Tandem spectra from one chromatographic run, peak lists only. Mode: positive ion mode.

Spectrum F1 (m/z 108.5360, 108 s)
HIGH (over 25%): [81.5220, 89.9632, 90.9596, 94.3406, 95.8177, 97.5162, 98.5129]
MID (5 to 25%): [89.5074]

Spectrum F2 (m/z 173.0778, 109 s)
HIGH (over 25%): [110.0047, 149.0567, 151.9785, 173.0786]
MID (5 to 25%): [144.9569, 155.1267]

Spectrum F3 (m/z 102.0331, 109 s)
HIGH (over 25%): [79.0144, 88.0259, 92.0225, 97.0269, 97.0417]

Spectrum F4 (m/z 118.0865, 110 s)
HIGH (over 25%): [116.9692, 118.0881]
MID (5 to 25%): [117.2488, 118.3384]

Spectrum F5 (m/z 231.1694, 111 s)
HIGH (over 25%): [231.1727]
MID (5 to 25%): [109.0642, 116.0679, 117.0724, 132.1020, 186.1662, 192.0904, 193.1250, 213.9612, 220.2794]

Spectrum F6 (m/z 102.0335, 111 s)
HIGH (over 25%): [84.9570, 88.0213, 97.0286]

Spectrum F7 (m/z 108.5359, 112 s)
HIGH (over 25%): [86.0083, 88.5077, 98.5134]
MID (5 to 25%): [97.5161]

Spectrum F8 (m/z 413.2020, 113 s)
HIGH (over 25%): [102.0594, 110.0728, 111.0789, 156.0714, 258.8990, 303.0608, 395.1943, 396.2012, 411.3037, 413.1993]

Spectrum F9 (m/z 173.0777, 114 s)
HIGH (over 25%): [83.0240, 109.0725, 127.0749, 137.0598, 139.9859, 155.0796, 173.0788]

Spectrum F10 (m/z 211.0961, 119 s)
HIGH (over 25%): [133.1058, 149.0604, 150.0875, 175.0220, 177.9296, 183.1649, 195.1203, 200.9519]
MID (5 to 25%): [133.0852, 196.1174]

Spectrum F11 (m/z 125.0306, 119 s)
HIGH (over 25%): [106.0153, 125.0279]

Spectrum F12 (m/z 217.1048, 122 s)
HIGH (over 25%): [129.9823, 157.0341, 165.0942, 181.9697, 183.1031, 200.2031, 217.1017]
MID (5 to 25%): [93.9683, 181.0885, 200.1271]

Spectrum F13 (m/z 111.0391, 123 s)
HIGH (over 25%): [88.0240, 95.9968, 96.0092, 96.0260, 99.0138, 103.0439]

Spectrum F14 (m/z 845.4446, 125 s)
HIGH (over 25%): [297.1428]
MID (5 to 25%): [257.1495, 298.1447, 571.2939, 572.2939, 587.2568]
LOW (up to 5%): [275.1581, 279.1332, 573.2897, 588.2664]

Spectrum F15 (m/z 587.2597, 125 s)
HIGH (over 25%): [183.8059, 224.0365, 227.0369, 270.0750, 282.0610, 297.1392, 313.1144, 314.1218, 587.2555]
MID (5 to 25%): [287.1047]

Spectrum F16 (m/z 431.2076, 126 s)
HIGH (over 25%): [111.0826, 129.0657, 130.0522, 166.0458, 201.0550, 257.1502, 258.1512, 275.1621, 329.1117, 330.1195]

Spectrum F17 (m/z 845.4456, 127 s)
HIGH (over 25%): [297.1427]
MID (5 to 25%): [298.1447, 571.2940]
LOW (up to 5%): [275.1633, 279.1289, 280.1177, 572.2988]

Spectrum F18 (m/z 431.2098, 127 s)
HIGH (over 25%): [111.0780, 147.0768, 183.0520, 257.1511, 258.1512, 275.1600, 284.2051, 286.1041, 287.1316, 329.1064]

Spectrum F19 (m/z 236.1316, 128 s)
HIGH (over 25%): [107.0823, 122.0266, 214.0106]
LOW (up to 5%): [92.8731, 160.0578]

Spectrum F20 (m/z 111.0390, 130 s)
HIGH (over 25%): [79.0197, 87.0025, 96.0109, 97.0280, 99.0138]
MID (5 to 25%): [100.0074]

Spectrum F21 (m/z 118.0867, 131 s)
HIGH (over 25%): [116.9649, 118.0315, 118.0877]

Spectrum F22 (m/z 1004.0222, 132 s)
HIGH (over 25%): [316.2024, 386.0816, 546.9699, 696.7720, 790.0016, 811.7620, 891.6516, 910.0705, 943.9928]
MID (5 to 25%): [867.8602]

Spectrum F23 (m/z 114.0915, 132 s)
HIGH (over 25%): [114.0897]
MID (5 to 25%): [108.6121]

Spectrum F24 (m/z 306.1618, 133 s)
HIGH (over 25%): [138.0686, 220.0611, 237.1363, 244.1519, 244.3041, 251.9287, 282.8929, 306.1618]
MID (5 to 25%): [303.1682]

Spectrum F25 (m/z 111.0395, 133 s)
HIGH (over 25%): [87.0061, 88.0203, 96.0092, 99.0113]

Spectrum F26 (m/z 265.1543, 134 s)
HIGH (over 25%): [120.0813, 129.0637, 130.0504, 166.0840, 209.0579, 246.1657, 248.0946, 249.1252, 265.1514]

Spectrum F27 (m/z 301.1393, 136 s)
HIGH (over 25%): [111.1124, 127.0767, 129.0666, 130.0515, 137.0606, 147.0757, 241.0864, 253.2019, 261.0209, 273.1194]

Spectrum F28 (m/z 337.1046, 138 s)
HIGH (over 25%): [137.0590, 139.0491, 178.0013, 218.9949, 245.1003, 311.1922, 319.2285, 331.9549, 335.2627, 337.1095]

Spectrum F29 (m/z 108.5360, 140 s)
HIGH (over 25%): [87.0025, 95.0118, 97.4337, 97.5142, 98.5125]
MID (5 to 25%): [100.0292]

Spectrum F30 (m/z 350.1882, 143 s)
HIGH (over 25%): [350.1861]
MID (5 to 25%): [131.0837, 149.1270, 191.0337, 222.1212, 237.1086, 267.0612, 269.1542, 293.0294, 295.1806]

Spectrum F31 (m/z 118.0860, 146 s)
HIGH (over 25%): [118.0859]
MID (5 to 25%): [118.2109]

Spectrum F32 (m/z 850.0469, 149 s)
HIGH (over 25%): [264.9314, 269.0827, 317.9476, 360.9196, 450.1970, 547.0258, 565.0067, 728.2907, 738.5358, 807.9963]

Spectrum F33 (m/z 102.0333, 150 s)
HIGH (over 25%): [81.0130, 97.0284]

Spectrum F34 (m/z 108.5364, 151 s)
HIGH (over 25%): [86.0065, 97.5142, 98.5123]
MID (5 to 25%): [96.0085, 97.5358]
LOW (up to 5%): [97.5672]

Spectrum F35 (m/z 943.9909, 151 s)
HIGH (over 25%): [943.9905]
MID (5 to 25%): [140.0659, 207.0592, 291.0874, 297.0862, 316.9592, 610.5036, 633.7776, 685.0514, 835.3739]

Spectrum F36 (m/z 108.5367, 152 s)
HIGH (over 25%): [97.5102, 98.5120]
MID (5 to 25%): [98.5692, 98.6403]

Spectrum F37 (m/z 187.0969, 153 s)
HIGH (over 25%): [95.0853, 105.0717, 119.9985, 124.0842, 130.1250, 141.0943, 165.9791, 169.0878, 170.0861, 187.0994]

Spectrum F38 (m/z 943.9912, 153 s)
HIGH (over 25%): [943.9907]
MID (5 to 25%): [253.0121, 286.0848, 311.1499, 525.2224, 539.0436, 549.2036, 561.1617, 681.0767, 749.0967]

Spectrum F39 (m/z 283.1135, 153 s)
HIGH (over 25%): [153.0900, 186.0549, 209.1153, 265.1341, 283.1108]
MID (5 to 25%): [103.0761, 225.2222, 258.9309, 260.0229]

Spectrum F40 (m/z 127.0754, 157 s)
HIGH (over 25%): [127.0769]
MID (5 to 25%): [81.0703, 85.0635, 97.0651, 109.0704]

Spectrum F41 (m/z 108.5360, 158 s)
HIGH (over 25%): [98.5110]
MID (5 to 25%): [87.0086, 97.5181]

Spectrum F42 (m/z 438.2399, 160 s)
HIGH (over 25%): [106.0568, 110.0735, 115.0763, 132.1009, 138.0453, 140.0696, 148.0923, 407.4427, 419.0161, 421.2245]

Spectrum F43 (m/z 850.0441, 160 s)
HIGH (over 25%): [223.0943, 299.9423, 319.9571, 347.0006, 390.9286, 429.1275, 465.2782, 807.9971, 809.0079, 850.0369]

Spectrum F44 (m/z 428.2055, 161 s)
HIGH (over 25%): [104.1056, 159.0910, 184.0730, 195.0554, 227.1237, 282.1244, 369.1510, 382.2242, 385.2110, 426.1593]

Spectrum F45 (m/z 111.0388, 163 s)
HIGH (over 25%): [81.0971, 87.0049, 88.0245, 91.0259, 97.0289]
MID (5 to 25%): [88.8691, 89.0116, 99.8841]

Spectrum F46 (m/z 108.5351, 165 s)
HIGH (over 25%): [87.0030, 90.9576, 98.0252]

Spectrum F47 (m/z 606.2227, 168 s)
HIGH (over 25%): [86.0931, 202.0666, 205.0788, 215.1026, 263.1288, 412.0661, 534.2038, 552.2080, 604.2229, 606.2291]

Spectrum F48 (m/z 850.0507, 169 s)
HIGH (over 25%): [249.1032, 279.9581, 443.0004, 461.2005, 549.1524, 644.1595, 694.1296, 808.0027, 808.9859, 850.0438]

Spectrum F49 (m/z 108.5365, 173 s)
HIGH (over 25%): [90.9595, 98.5106]
MID (5 to 25%): [99.4752]

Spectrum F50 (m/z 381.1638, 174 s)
HIGH (over 25%): [125.0905, 188.0670, 287.0372, 313.1132, 319.1822, 340.1834, 345.1455, 363.1581, 379.1754, 381.1681]

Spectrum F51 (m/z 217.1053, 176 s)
HIGH (over 25%): [111.0454, 125.0950, 139.1100, 155.0747, 159.0985, 173.0813, 174.0844, 189.1154, 199.0767, 217.1041]

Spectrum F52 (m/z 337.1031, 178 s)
HIGH (over 25%): [177.0952, 197.1208, 207.0335, 237.0261, 277.1975, 280.1211, 285.0200, 296.8567, 329.2006, 337.1003]

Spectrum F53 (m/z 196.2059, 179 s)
HIGH (over 25%): [196.2083]
MID (5 to 25%): [97.0985, 114.1207, 116.9885, 154.9881, 172.0654, 176.9869, 177.0980]
LOW (up to 5%): [177.0054]

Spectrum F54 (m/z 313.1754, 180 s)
HIGH (over 25%): [93.0686, 107.0836, 109.0310, 129.0728, 137.0590, 139.0467, 149.1223, 185.1099, 225.1030, 255.0083]

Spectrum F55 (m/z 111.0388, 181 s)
HIGH (over 25%): [83.0168, 87.0050, 96.0046, 97.0260, 99.0200, 105.0106, 108.0183]

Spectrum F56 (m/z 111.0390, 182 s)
HIGH (over 25%): [87.0050, 88.0241, 97.0280, 99.0108, 100.0332, 105.8640, 111.0422]

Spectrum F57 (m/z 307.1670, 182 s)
HIGH (over 25%): [115.0827, 129.0548, 157.1214, 162.0190, 175.1484, 265.0901, 275.0869, 290.1374, 290.1470, 307.1642]

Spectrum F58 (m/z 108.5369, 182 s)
HIGH (over 25%): [97.5152, 98.4983, 98.5145]
MID (5 to 25%): [98.8241, 106.0993]

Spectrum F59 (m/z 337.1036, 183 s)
HIGH (over 25%): [99.0475, 127.0728, 139.0515, 188.1353, 292.0574, 317.0905, 337.1035]
MID (5 to 25%): [137.0242, 176.1048, 319.1896]

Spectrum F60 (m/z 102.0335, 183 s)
HIGH (over 25%): [88.0227, 100.0392]

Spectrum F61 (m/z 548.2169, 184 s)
HIGH (over 25%): [115.9588, 133.9663, 155.0006, 355.1582, 367.2098, 401.0640, 497.6888, 521.7982, 530.1277, 546.1944]

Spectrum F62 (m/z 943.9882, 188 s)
HIGH (over 25%): [943.9901]
MID (5 to 25%): [168.0369, 360.0711, 399.2102, 435.2313, 454.9417, 689.7787, 764.8926, 807.5474, 900.9952]

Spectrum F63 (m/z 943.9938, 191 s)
HIGH (over 25%): [191.0641, 321.0923, 431.1311, 808.9718, 943.9910]
MID (5 to 25%): [349.1888, 385.0744, 623.9769, 634.0581, 886.3228]

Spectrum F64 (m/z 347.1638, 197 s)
HIGH (over 25%): [110.1026, 122.0433, 162.0242, 169.1202, 179.0493, 189.0333, 207.1422, 209.1211, 234.0818, 260.9213]

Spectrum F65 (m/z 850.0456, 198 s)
HIGH (over 25%): [194.0045, 352.1595, 417.1583, 548.0349, 807.9960]
MID (5 to 25%): [209.0780, 399.0951, 446.9884, 559.0447, 732.2173]

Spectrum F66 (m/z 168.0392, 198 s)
HIGH (over 25%): [89.0603, 109.0268, 139.0795, 144.9879, 151.0943, 151.9368]
MID (5 to 25%): [151.1610]

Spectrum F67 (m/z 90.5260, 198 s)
HIGH (over 25%): [88.0222, 90.5240]
MID (5 to 25%): [88.5564]

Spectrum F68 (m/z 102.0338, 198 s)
HIGH (over 25%): [79.0161, 88.0218, 97.0279, 100.0312]
MID (5 to 25%): [84.9552]

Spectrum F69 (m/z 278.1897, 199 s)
HIGH (over 25%): [99.0810, 117.0680, 149.0182, 194.1762, 218.1043, 239.0965, 258.0807, 265.0742, 267.0873, 278.1922]

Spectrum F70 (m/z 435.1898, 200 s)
HIGH (over 25%): [139.0491, 435.1920]
MID (5 to 25%): [107.0492, 133.1012, 140.0541, 185.1179, 251.0459, 261.1010, 324.1844, 365.8466]

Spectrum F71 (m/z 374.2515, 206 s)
HIGH (over 25%): [130.0480, 165.0202, 165.0534, 167.1471, 169.0900, 195.1392, 237.1150, 297.1721, 339.2237, 374.2519]

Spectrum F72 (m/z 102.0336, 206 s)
HIGH (over 25%): [88.0237, 92.9191, 97.0299]

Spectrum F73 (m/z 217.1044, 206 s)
HIGH (over 25%): [138.0359, 156.0815, 173.0839, 176.0440, 182.0770, 199.0992, 200.0878, 201.1127, 217.1058]
MID (5 to 25%): [155.0747]

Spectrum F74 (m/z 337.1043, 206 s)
HIGH (over 25%): [140.0683, 164.0283, 173.1336, 179.0504, 227.8794, 307.1167, 317.2320, 320.2879, 335.1426, 337.1075]

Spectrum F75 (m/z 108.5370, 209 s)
HIGH (over 25%): [87.0087, 96.0101, 98.5106]

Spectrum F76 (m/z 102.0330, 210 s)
HIGH (over 25%): [79.0179, 88.0230, 89.0454, 97.0267]

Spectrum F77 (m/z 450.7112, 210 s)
HIGH (over 25%): [104.1085, 184.0745, 259.1200, 350.6802, 441.7076, 450.7151]
MID (5 to 25%): [105.1105, 123.0402, 185.0802, 352.6934]

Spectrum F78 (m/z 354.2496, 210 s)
HIGH (over 25%): [103.0773, 227.1298, 248.0816, 354.2500]
MID (5 to 25%): [147.1046, 173.1182, 174.1264, 212.0378, 249.1661, 249.1912]

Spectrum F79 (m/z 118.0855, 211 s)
HIGH (over 25%): [118.0858]
MID (5 to 25%): [101.0238]

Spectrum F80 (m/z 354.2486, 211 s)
HIGH (over 25%): [103.0764, 354.2450]
MID (5 to 25%): [116.0209, 121.0877, 179.0665, 201.0789, 240.1184, 296.9016, 311.0346, 352.2718]

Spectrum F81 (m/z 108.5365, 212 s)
HIGH (over 25%): [86.3738, 89.9651, 98.5107]
MID (5 to 25%): [90.7039]

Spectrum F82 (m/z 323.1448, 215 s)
HIGH (over 25%): [220.9319, 221.1122, 295.1125, 312.6598, 314.8500, 323.1450]
MID (5 to 25%): [115.0741, 230.1477, 238.0311, 305.0923]

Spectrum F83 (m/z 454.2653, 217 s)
HIGH (over 25%): [107.9667, 155.0700, 173.0814, 217.1011, 261.1358, 270.0913, 363.2280, 365.0868, 437.2427, 454.2610]

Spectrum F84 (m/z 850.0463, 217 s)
HIGH (over 25%): [217.0986, 245.9345, 305.0972, 328.9410, 451.9576, 469.3134, 506.2352, 789.8843, 808.0056, 850.0451]

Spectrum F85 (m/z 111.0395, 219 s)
HIGH (over 25%): [78.0015, 87.0012, 88.0222, 96.0104, 99.0079, 100.0332, 108.0224]

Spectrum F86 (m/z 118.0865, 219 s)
HIGH (over 25%): [118.0887]
MID (5 to 25%): [80.9433, 100.0252, 102.0534]

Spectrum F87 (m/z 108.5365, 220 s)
HIGH (over 25%): [98.5103]
MID (5 to 25%): [100.1983]

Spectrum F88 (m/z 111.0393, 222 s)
HIGH (over 25%): [91.0260, 97.0299, 99.0118, 100.0272, 104.8946, 106.0345]
MID (5 to 25%): [79.0179]

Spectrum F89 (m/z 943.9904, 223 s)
HIGH (over 25%): [943.9889]
MID (5 to 25%): [335.0188, 357.1499, 359.0158, 363.1256, 393.1919, 527.1834, 609.2421, 934.7031, 942.3096]

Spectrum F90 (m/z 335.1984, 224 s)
HIGH (over 25%): [162.0216, 318.1793]
MID (5 to 25%): [144.0081, 163.0222, 164.0230, 215.1529, 229.0540, 240.1365, 308.0961, 335.1983]

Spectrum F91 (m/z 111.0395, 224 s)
HIGH (over 25%): [87.5062, 97.9917, 98.5118, 99.0118, 99.5109, 99.5327, 102.0333, 107.4405, 107.5188]
MID (5 to 25%): [98.5317]

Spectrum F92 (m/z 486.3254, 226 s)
HIGH (over 25%): [486.3278]
MID (5 to 25%): [103.0729, 105.0758, 117.0923, 127.1063, 130.0955, 139.0443, 220.0286, 261.0368, 468.9729]

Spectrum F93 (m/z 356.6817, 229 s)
HIGH (over 25%): [159.1211, 162.0220, 179.0476, 184.0737, 185.0747, 191.0806, 228.8918, 269.1088, 297.1103, 335.2590]

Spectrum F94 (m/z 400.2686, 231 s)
HIGH (over 25%): [91.0582, 141.0558, 167.0771, 169.0460, 177.1614, 197.1507, 282.9229, 296.9218, 398.2259, 400.2675]

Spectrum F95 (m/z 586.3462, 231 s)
HIGH (over 25%): [143.0698, 181.0804, 198.0934, 213.1042, 280.3374, 305.1628, 419.3009, 422.5188, 484.8882, 586.3455]

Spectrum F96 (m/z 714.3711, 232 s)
HIGH (over 25%): [104.1067, 166.0662, 181.0510, 184.0777, 219.0978, 258.1032, 322.1405, 359.2192, 712.3658, 714.3804]

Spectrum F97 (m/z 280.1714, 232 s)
HIGH (over 25%): [83.0874, 85.0293, 88.0371, 93.9587, 101.0937, 129.1157, 135.1179, 144.1060, 161.1285, 258.1799]

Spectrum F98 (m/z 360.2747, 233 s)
HIGH (over 25%): [123.1152, 163.0221, 163.0748, 184.0743, 360.2747]
MID (5 to 25%): [105.1105, 137.0962, 179.0508, 283.1878, 358.2088]

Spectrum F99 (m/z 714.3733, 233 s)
HIGH (over 25%): [184.0748, 714.3760]
MID (5 to 25%): [104.1034, 193.1195, 219.0243, 264.0132, 279.0907, 297.1446, 461.1792, 538.3287]

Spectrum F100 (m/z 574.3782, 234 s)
HIGH (over 25%): [142.9414, 148.1020, 163.0317, 291.1508, 358.6768, 360.7090, 415.0618, 528.6678, 531.5101, 574.3777]

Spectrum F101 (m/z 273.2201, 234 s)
HIGH (over 25%): [158.1071, 159.1160, 163.1129, 173.1300, 193.1277, 202.1705, 204.1006, 255.2082, 255.2368, 257.2225]

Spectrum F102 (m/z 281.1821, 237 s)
HIGH (over 25%): [87.0439, 95.0526, 105.0066, 109.0726, 122.0236, 171.1306, 239.1766, 245.1409, 263.1290, 272.1832]

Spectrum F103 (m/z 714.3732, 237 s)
HIGH (over 25%): [184.0748, 714.3795]
MID (5 to 25%): [104.1110, 125.0040, 249.1066, 261.2170, 323.2656, 624.7175, 631.4283, 696.3550]

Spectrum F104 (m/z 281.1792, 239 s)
HIGH (over 25%): [85.0285, 122.0324, 150.0243, 155.9797, 161.1311, 175.1431, 188.8968, 199.1722, 221.1803, 239.1090]

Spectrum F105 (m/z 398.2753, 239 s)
HIGH (over 25%): [80.1120, 82.9208, 101.0558, 103.0500, 103.0755, 128.0854, 147.0973, 297.2063, 379.2220, 398.2741]

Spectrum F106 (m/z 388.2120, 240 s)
HIGH (over 25%): [96.0903, 107.0844, 109.1016, 122.0271, 167.1073, 217.1485, 235.1751, 267.1954, 372.2222, 388.2138]

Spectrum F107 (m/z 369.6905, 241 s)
HIGH (over 25%): [104.1061, 107.1030, 124.9995, 164.9258, 184.0754, 193.1224, 361.1965, 362.1908, 367.1677, 369.6938]

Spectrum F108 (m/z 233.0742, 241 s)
HIGH (over 25%): [90.9805, 190.1201, 213.0464, 217.1055, 217.1397]

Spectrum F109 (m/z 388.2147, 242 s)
HIGH (over 25%): [107.0857, 122.0275, 122.0417, 169.1205, 217.1427, 249.1867, 250.1871, 267.1987, 351.2159, 388.2158]

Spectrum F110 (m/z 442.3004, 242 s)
HIGH (over 25%): [442.3022]
MID (5 to 25%): [147.1105, 167.1081, 174.1606, 201.1269, 231.0898, 271.1642, 346.8121, 391.2788, 401.1236]

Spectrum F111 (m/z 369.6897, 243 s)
HIGH (over 25%): [76.0216, 104.1075, 145.0647, 156.0890, 162.0282, 179.0426, 184.0724, 223.1034, 258.1067, 369.6903]

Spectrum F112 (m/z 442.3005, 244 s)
HIGH (over 25%): [103.0767, 134.0456, 147.0998, 165.1095, 229.1084, 280.1740, 329.1177, 359.2457, 389.1933, 442.3037]

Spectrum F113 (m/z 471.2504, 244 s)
HIGH (over 25%): [124.0810, 144.0106, 179.0490, 239.1765, 309.1492, 357.1400, 392.2426, 455.8796, 469.2402, 471.2549]

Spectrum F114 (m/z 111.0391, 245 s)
HIGH (over 25%): [87.0012, 88.0222, 97.0084, 98.9565, 99.0145, 100.9599]

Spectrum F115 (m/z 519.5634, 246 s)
HIGH (over 25%): [80.0577, 124.0832, 133.0821, 134.0916, 146.0944, 175.0957, 199.1292, 205.1927, 226.8931, 283.2173]

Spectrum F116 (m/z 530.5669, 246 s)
HIGH (over 25%): [89.0592, 117.0896, 124.0808, 133.0846, 221.1448, 256.9803, 283.1839, 295.6900, 516.2677, 523.0426]

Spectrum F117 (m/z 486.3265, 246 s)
HIGH (over 25%): [103.0765, 486.3278]
MID (5 to 25%): [136.9241, 147.1008, 164.9232, 258.1385, 384.1586, 405.0428, 435.1986, 447.8803]

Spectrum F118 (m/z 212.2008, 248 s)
HIGH (over 25%): [107.0845, 129.0074, 212.2039]
MID (5 to 25%): [99.0436, 119.0901, 149.0569, 155.1442, 195.1233]

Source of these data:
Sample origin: Homo sapiens
Acquired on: maXis
Treatment: no beauty products
Material: skin swab, Armpit
Method: C18 positive ESI, maXis Q-TOF
Time: week 1.5
Clinical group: healthy
Data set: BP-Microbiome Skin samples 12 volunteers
